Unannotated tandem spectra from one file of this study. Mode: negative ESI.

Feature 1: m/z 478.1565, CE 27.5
61.9883 : 100

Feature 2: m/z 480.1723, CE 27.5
59.0138 : 12
61.9883 : 100

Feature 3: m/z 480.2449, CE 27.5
59.0137 : 4
61.9883 : 100

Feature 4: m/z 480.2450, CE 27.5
59.0138 : 2
61.9883 : 100

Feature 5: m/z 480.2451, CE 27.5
61.9883 : 100
71.0139 : 3

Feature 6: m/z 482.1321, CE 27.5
61.9883 : 100
257.0819 : 12

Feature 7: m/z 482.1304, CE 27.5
59.0138 : 2
61.9883 : 100
225.0555 : 2
257.0818 : 18
419.1347 : 5

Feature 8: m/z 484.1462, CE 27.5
59.0138 : 3
61.9883 : 100

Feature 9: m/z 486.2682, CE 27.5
88.0405 : 57
163.1128 : 2
187.1124 : 2
337.2173 : 100
338.2206 : 10
486.2694 : 11

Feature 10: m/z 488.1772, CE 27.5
61.9883 : 100
309.0410 : 3

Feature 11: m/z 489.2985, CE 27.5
61.9883 : 4
71.0138 : 3
113.9958 : 51
129.0191 : 3
132.9343 : 3
156.0067 : 12
174.0169 : 45
207.2640 : 3
207.9581 : 3
217.9966 : 3
283.1092 : 3
305.2849 : 4
317.2843 : 4
335.2979 : 3
337.3119 : 13
347.2954 : 3
349.3101 : 6
365.3054 : 13
391.3171 : 3
393.3009 : 100
394.3017 : 13
489.2999 : 5

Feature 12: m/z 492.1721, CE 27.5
59.0138 : 2
61.9883 : 100

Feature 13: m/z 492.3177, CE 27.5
61.9883 : 100
70.5610 : 2

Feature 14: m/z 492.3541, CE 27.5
59.0139 : 76
61.9883 : 100
65.9233 : 28
276.8172 : 30
383.3547 : 30

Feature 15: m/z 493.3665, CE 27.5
50.9888 : 16
61.9882 : 100
68.0539 : 15
119.9991 : 15

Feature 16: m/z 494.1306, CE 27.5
61.9883 : 100

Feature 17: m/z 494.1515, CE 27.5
61.9883 : 100

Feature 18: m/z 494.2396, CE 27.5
61.9883 : 100
145.0296 : 5
431.2421 : 4

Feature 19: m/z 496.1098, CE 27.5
59.0138 : 21
61.9883 : 100
71.0138 : 3
83.0139 : 2
89.0246 : 2
101.0244 : 3
119.0503 : 7
151.0039 : 2
165.0191 : 2
193.0135 : 5
313.0722 : 19
329.1608 : 4
343.0810 : 4
347.1696 : 3
389.1817 : 6
433.1140 : 14

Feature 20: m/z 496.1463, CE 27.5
59.0138 : 6
61.9883 : 100

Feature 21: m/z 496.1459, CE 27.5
61.9883 : 100

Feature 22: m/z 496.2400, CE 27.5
61.9883 : 100

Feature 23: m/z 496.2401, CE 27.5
61.9883 : 100

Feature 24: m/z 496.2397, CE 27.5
59.0137 : 2
61.9883 : 100

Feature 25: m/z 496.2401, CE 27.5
61.9883 : 100

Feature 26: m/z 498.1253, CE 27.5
61.9883 : 100

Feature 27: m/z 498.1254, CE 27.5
61.9883 : 100

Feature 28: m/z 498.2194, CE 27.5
61.9883 : 100

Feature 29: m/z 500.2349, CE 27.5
61.9883 : 100

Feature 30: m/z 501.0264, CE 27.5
59.0138 : 78
157.0353 : 4
174.9925 : 20
201.0255 : 32
202.0271 : 2
217.0029 : 100
218.0059 : 2
343.0372 : 3
359.0146 : 62
360.0174 : 6

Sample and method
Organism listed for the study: Arundina graminifolia
Mass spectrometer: Q Exactive
Title: Reference metabolome of Arundina graminifolia, several tissues, redundant spectra removed
